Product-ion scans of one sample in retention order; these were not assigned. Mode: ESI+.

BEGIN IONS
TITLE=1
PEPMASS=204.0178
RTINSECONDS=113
98.975 100
116.985 18
130.962 17
132.958 18
139.996 15
142.957 26
144.979 24
156.978 16
158.010 21
158.975 66
158.995 89
159.058 14
162.988 38
174.987 18
176.984 78
177.005 45
186.022 15
195.018 42
END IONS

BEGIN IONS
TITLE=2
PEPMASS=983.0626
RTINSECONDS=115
135.004 4
206.041 4
247.934 5
248.921 6
432.934 6
440.891 5
532.711 4
565.966 5
677.975 7
689.245 4
789.984 10
790.982 4
921.793 10
922.004 100
922.914 5
923.012 25
924.022 12
927.269 5
END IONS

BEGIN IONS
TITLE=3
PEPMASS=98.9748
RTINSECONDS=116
80.008 6
98.975 100
END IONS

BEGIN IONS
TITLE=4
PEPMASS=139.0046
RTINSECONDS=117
79.021 14
98.976 100
116.983 17
120.022 8
120.997 43
134.995 20
139.006 23
END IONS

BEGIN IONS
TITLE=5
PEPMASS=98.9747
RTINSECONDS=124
98.908 5
98.975 100
99.026 3
END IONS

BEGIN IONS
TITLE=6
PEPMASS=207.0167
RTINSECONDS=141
98.977 28
116.961 11
123.961 12
125.025 15
125.977 15
132.959 14
142.936 12
142.974 13
144.984 12
146.108 14
164.980 11
165.001 11
166.974 18
174.980 11
179.020 17
189.010 55
196.006 14
207.016 100
END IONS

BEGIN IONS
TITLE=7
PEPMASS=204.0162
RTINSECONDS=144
84.962 13
98.974 81
116.984 33
120.968 15
140.006 19
141.040 14
142.954 25
144.987 22
146.995 18
158.009 22
158.974 96
162.975 14
176.983 100
177.008 58
182.994 15
186.012 27
187.119 14
195.017 58
END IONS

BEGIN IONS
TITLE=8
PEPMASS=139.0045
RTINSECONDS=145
94.072 7
98.976 100
116.959 7
116.985 30
120.994 23
122.990 7
134.943 10
139.003 47
END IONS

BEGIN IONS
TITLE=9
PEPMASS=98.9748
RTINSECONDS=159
98.974 100
END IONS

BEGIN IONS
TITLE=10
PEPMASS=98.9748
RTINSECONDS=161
98.975 100
END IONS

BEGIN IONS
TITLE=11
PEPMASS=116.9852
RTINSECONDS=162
98.975 100
116.983 25
END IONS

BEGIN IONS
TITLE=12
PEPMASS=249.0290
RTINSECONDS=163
98.974 19
118.993 8
132.960 8
142.950 7
159.007 8
160.980 15
163.974 7
176.983 8
177.023 10
187.896 7
189.006 45
201.023 12
206.978 7
207.016 100
209.032 9
230.032 8
237.938 8
249.026 14
END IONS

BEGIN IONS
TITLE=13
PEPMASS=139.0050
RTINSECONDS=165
98.975 100
116.986 56
120.042 9
120.995 11
128.031 13
135.002 10
END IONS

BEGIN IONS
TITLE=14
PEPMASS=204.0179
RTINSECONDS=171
98.973 100
102.970 12
116.984 21
118.062 15
132.956 20
144.981 54
145.010 11
149.959 16
158.971 17
158.990 20
162.990 24
167.136 11
170.957 12
176.983 39
177.010 19
179.943 10
181.029 13
188.069 31
END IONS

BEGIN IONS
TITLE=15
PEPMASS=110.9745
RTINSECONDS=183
77.999 48
87.005 100
88.004 22
90.007 38
96.008 42
98.973 39
99.013 60
100.027 24
100.977 10
END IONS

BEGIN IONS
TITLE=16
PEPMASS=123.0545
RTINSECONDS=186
113.961 13
123.055 100
END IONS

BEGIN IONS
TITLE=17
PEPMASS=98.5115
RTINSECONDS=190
77.999 74
82.996 68
87.000 100
END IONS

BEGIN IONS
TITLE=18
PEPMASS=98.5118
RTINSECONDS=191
96.010 100
98.512 93
END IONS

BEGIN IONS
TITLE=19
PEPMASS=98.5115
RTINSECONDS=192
77.989 32
87.002 100
96.010 62
97.011 19
END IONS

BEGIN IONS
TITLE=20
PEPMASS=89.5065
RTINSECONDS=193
78.002 20
82.994 13
86.009 16
87.005 100
88.003 8
END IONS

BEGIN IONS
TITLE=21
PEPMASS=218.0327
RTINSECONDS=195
98.976 48
112.987 23
115.032 23
116.985 26
131.926 19
133.930 28
134.968 21
142.122 23
155.972 19
157.061 31
158.996 88
173.991 36
177.005 100
181.023 20
188.981 23
192.003 23
193.982 46
195.015 88
END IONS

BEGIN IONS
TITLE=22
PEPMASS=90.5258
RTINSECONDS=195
77.998 14
82.995 6
87.003 100
88.024 6
END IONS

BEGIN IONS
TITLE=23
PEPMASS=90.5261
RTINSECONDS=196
77.999 61
87.003 100
87.037 6
END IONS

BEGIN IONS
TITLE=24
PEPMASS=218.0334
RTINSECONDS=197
98.978 52
153.935 23
156.986 22
157.972 13
159.000 99
159.061 21
173.985 24
175.004 19
177.005 81
178.021 19
180.936 18
186.925 38
191.026 20
191.992 23
195.020 100
END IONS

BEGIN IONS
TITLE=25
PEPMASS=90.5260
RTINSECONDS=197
77.999 10
82.998 12
83.080 7
87.004 100
END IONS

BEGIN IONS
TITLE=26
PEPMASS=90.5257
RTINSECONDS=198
78.001 15
87.004 100
87.501 15
88.000 13
END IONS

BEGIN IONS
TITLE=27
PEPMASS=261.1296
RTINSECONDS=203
98.975 17
154.013 5
158.997 36
176.022 7
176.936 7
177.007 23
188.030 6
190.943 7
195.022 15
196.981 7
200.026 8
200.975 6
209.949 6
218.036 6
223.077 7
225.129 7
237.023 9
261.131 100
END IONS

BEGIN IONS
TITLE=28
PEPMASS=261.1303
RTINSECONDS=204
86.098 7
98.976 15
134.020 6
134.996 6
139.998 5
150.983 5
158.012 11
158.993 12
177.007 28
178.009 9
179.050 6
186.929 6
188.856 5
200.015 5
201.024 11
219.024 8
242.130 7
261.129 100
END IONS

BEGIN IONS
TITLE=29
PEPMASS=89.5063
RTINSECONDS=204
77.003 10
77.998 31
83.000 9
86.004 9
87.003 100
88.003 8
END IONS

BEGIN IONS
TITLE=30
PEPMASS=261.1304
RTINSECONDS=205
98.975 38
116.958 6
139.005 8
139.998 11
158.995 16
160.994 7
172.992 9
175.972 10
177.008 34
184.959 6
186.963 6
195.016 18
200.986 7
218.016 9
219.037 7
219.997 8
237.027 11
261.132 100
END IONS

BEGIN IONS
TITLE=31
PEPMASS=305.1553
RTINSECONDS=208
113.058 7
135.118 8
159.006 7
161.893 6
172.944 12
174.995 9
184.988 11
190.956 6
194.907 7
200.066 7
210.892 9
223.107 7
230.072 7
250.225 7
264.992 7
280.956 8
283.079 7
305.153 100
END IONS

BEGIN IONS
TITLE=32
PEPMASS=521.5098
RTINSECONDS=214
116.069 10
168.907 9
203.183 12
279.973 9
296.936 11
318.129 9
320.932 12
321.112 9
405.490 9
454.655 12
484.240 10
498.040 9
498.493 100
499.449 10
507.492 18
507.532 10
507.999 10
510.007 15
END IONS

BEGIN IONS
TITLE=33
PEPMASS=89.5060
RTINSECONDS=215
77.998 40
87.004 100
END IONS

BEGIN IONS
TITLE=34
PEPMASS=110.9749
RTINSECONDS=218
77.997 28
87.003 100
96.010 18
98.861 5
99.011 30
99.945 8
108.015 14
109.021 13
110.973 16
END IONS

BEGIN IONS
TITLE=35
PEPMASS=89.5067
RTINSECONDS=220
77.999 23
85.978 8
87.003 100
END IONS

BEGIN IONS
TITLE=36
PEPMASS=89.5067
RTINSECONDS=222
77.999 60
78.958 7
86.008 19
87.004 100
87.051 9
END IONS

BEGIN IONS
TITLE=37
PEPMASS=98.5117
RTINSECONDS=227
77.997 59
82.993 85
83.998 39
86.931 78
87.004 49
90.948 100
END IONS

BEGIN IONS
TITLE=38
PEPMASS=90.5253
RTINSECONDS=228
77.999 22
79.009 10
79.095 5
82.995 9
87.004 100
87.111 12
88.009 12
88.023 26
END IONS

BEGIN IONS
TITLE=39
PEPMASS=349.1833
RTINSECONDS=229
159.952 9
169.021 4
177.054 7
199.914 5
200.894 6
215.109 7
249.044 16
253.844 5
261.051 11
265.063 6
287.985 7
288.933 7
291.001 8
298.372 5
312.932 5
329.934 6
347.001 7
349.182 100
END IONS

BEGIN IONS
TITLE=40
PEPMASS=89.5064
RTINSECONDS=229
77.998 10
83.492 8
87.003 100
87.505 15
END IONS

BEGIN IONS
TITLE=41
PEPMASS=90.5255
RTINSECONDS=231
77.996 23
79.020 8
82.017 6
87.003 100
88.022 7
END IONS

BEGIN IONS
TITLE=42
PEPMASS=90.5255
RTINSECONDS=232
77.998 27
79.017 5
82.997 12
84.000 4
87.004 100
88.016 7
END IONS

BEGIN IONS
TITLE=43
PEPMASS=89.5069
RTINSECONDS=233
77.998 17
79.018 6
81.999 6
82.021 7
87.004 100
END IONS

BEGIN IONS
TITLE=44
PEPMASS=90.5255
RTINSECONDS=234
77.999 34
78.073 2
78.994 6
79.019 6
82.999 8
87.004 100
END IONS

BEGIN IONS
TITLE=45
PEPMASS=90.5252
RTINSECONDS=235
77.999 27
82.997 13
87.004 100
87.506 12
88.709 6
END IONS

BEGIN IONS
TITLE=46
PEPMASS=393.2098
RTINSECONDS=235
86.097 6
125.943 8
130.935 7
206.931 8
219.979 16
235.941 7
272.943 7
280.908 7
325.036 8
330.195 8
335.946 6
344.933 10
350.180 6
352.908 8
353.206 6
359.987 6
360.685 10
393.211 100
END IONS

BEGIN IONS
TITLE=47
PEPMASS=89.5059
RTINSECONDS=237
77.001 13
77.997 7
80.001 6
82.996 12
87.004 100
87.085 6
END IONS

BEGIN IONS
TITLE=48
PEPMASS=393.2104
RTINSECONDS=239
112.083 15
113.023 14
149.018 8
165.971 14
192.908 11
237.012 15
250.135 9
287.943 8
289.973 16
298.950 8
309.113 8
317.937 11
318.923 9
349.953 14
359.854 11
368.923 8
375.069 10
393.208 100
END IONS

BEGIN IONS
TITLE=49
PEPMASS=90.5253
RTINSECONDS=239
78.000 31
78.499 8
79.018 7
87.004 100
END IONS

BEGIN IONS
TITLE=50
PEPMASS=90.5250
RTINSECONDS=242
77.998 38
79.017 15
86.976 6
87.004 100
87.075 10
87.967 10
88.004 9
88.022 23
END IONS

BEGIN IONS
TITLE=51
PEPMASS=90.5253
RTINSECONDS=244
76.515 6
77.996 7
87.004 100
87.505 8
END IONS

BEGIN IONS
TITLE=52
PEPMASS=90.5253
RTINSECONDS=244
77.997 18
78.999 5
86.980 4
87.004 100
87.974 4
88.021 5
END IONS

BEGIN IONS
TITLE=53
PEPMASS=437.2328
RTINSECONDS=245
135.005 3
202.959 5
234.881 3
256.011 3
257.991 5
263.005 3
284.013 4
299.935 4
304.117 5
307.114 4
337.209 6
339.229 3
357.063 3
372.979 4
373.432 3
383.985 5
394.002 3
437.236 100
END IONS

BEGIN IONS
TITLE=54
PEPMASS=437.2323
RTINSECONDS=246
98.976 50
102.097 84
130.082 100
199.015 53
227.928 90
236.933 61
257.996 50
279.950 55
282.840 87
286.052 63
290.113 50
334.970 84
347.770 53
353.030 92
368.950 63
389.934 95
395.948 53
416.850 53
END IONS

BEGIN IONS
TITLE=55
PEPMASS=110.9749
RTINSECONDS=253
77.997 61
87.003 100
96.008 36
97.011 14
97.993 13
99.014 26
END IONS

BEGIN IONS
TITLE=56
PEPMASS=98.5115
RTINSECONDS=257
76.998 25
87.005 100
96.008 27
END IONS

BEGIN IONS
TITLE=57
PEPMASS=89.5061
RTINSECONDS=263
77.998 46
81.997 8
87.004 100
END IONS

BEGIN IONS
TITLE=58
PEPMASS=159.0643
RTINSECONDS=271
98.975 40
99.043 6
114.970 7
116.985 17
117.071 18
118.084 7
118.964 5
121.056 10
130.016 5
134.056 8
134.959 9
137.039 7
141.004 14
143.090 8
159.064 100
END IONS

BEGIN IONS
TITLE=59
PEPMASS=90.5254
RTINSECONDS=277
77.999 29
78.999 15
82.995 8
87.003 100
87.114 7
88.024 9
89.013 10
END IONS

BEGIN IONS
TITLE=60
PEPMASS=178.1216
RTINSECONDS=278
97.990 11
101.981 21
116.987 6
119.051 44
125.096 11
128.986 11
131.001 14
136.930 15
148.039 14
154.936 9
163.010 12
172.980 10
178.120 100
END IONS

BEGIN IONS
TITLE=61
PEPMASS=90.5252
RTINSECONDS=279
77.998 24
82.995 9
87.003 100
88.023 8
END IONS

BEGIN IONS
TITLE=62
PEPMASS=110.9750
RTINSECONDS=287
77.992 41
82.995 80
84.941 16
87.003 100
88.006 34
95.049 19
96.010 71
99.013 85
100.018 19
110.976 15
END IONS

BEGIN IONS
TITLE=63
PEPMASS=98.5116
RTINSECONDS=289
87.003 100
END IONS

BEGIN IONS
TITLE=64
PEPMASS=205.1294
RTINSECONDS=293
84.957 5
85.028 4
96.004 6
100.991 6
121.029 4
131.955 4
164.033 5
175.073 12
177.039 5
178.119 10
181.026 4
185.989 4
187.114 5
188.079 7
188.120 4
193.064 10
203.020 5
205.128 100
END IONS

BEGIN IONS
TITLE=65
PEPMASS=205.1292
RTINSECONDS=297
85.063 10
97.993 11
116.997 10
121.929 11
130.125 12
132.999 12
141.000 13
162.965 15
165.007 18
165.027 13
166.019 12
176.967 12
178.122 13
181.990 18
186.104 11
187.112 17
194.043 15
205.127 100
END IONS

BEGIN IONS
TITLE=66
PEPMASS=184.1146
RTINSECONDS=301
81.069 29
97.968 24
98.974 74
101.042 21
115.055 18
137.023 15
141.956 36
142.038 16
142.117 18
142.955 20
143.088 42
143.995 15
159.973 26
161.101 86
173.984 19
178.998 19
181.034 21
184.114 100
END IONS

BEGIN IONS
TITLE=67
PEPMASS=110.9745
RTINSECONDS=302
77.013 11
77.998 37
79.020 13
82.996 16
87.004 100
88.021 17
96.008 8
97.002 7
98.009 15
98.971 9
99.005 10
100.012 7
109.034 10
110.973 23
END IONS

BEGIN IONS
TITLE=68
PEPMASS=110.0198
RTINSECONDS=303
77.996 11
79.000 12
86.006 14
87.004 100
98.014 30
99.012 10
100.942 6
102.015 9
104.036 11
END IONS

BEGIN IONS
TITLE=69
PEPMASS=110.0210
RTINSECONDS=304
77.996 88
87.004 52
90.007 32
96.012 87
97.011 45
98.015 35
99.012 100
END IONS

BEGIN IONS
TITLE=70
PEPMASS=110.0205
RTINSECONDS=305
87.005 100
99.005 28
105.013 25
107.014 19
END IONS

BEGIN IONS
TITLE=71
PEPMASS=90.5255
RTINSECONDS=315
78.004 21
87.003 100
87.050 8
88.024 6
END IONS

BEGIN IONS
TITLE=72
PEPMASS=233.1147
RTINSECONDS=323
80.945 6
99.985 7
125.020 11
146.024 7
152.939 6
156.061 9
164.876 8
175.075 7
178.968 6
191.019 7
192.920 5
193.995 7
209.147 6
210.050 11
215.075 8
225.011 12
229.993 7
233.116 100
END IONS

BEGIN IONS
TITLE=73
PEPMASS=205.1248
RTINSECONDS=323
84.959 10
103.028 11
120.979 8
121.029 9
138.991 6
144.972 10
145.105 8
146.111 9
152.006 10
157.968 7
164.966 7
170.040 8
176.021 7
180.988 9
181.990 27
187.114 15
198.001 8
205.127 100
END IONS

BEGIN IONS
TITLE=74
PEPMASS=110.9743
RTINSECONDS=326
77.998 28
81.041 9
82.010 10
82.996 12
87.004 100
88.004 8
88.023 13
96.012 14
97.022 10
98.027 11
99.013 43
99.946 9
106.015 9
110.975 8
END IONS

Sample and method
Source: Mus musculus
Acquired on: maXis
Sample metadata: health: autism spectrum disorder model
Study: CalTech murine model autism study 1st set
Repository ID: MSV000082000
